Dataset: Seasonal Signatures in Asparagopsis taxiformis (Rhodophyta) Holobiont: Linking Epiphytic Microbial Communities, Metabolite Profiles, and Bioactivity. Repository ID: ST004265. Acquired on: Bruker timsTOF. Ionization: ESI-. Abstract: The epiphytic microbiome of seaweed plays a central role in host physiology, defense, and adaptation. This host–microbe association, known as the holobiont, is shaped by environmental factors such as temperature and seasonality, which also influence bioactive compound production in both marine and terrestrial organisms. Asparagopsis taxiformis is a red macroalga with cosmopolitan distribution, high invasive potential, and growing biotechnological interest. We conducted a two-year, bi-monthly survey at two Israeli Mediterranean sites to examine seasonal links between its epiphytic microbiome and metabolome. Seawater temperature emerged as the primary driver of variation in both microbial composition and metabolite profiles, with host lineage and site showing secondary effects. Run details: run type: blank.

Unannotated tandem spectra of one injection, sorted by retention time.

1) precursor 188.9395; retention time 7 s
126.905 999

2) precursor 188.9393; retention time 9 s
126.905 999

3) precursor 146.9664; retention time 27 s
131.637 999

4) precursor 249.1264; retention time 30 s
130.065 999

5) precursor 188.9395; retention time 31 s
126.907 999

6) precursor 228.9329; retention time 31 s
188.941 999
206.951 675

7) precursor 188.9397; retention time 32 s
126.905 999

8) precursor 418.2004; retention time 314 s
418.197 999
163.087 863
312.908 745
199.098 643

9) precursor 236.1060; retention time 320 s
177.093 999

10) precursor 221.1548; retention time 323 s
221.155 999

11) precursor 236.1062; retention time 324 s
219.090 999

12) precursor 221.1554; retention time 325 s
221.154 999
158.978 350

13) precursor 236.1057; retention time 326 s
217.086 999
236.105 999

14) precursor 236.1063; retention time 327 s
177.090 999
207.134 928

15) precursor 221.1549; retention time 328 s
221.156 999
182.916 338

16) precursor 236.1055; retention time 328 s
236.107 999
192.118 848

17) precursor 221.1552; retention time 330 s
221.155 999
205.123 534

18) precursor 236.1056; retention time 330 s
192.115 999
236.105 554
177.094 345

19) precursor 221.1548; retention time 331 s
221.157 999
205.126 139

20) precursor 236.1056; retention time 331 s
192.117 999
236.105 739
177.092 588
176.085 520

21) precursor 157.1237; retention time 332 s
116.952 999

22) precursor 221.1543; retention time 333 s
221.154 999
205.123 366

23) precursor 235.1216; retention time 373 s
235.124 999
177.092 746
203.071 619
220.099 619
207.140 577

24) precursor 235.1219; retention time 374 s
177.093 999
235.121 795
220.099 560
176.969 520
217.113 500
207.140 377

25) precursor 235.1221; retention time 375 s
177.092 999
235.121 658
218.095 317
207.138 201
220.096 170
178.094 164
191.105 133

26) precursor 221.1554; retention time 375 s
221.155 999
138.911 215

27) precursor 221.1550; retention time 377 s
221.154 999
220.149 117

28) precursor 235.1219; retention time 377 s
177.093 999
235.121 466
220.098 204
218.097 196
178.094 177
221.100 144
207.133 138
207.142 119
172.883 105

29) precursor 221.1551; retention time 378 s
221.155 999
178.681 111

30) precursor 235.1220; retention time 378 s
177.092 999
235.122 630
207.141 378
218.097 372
220.096 258
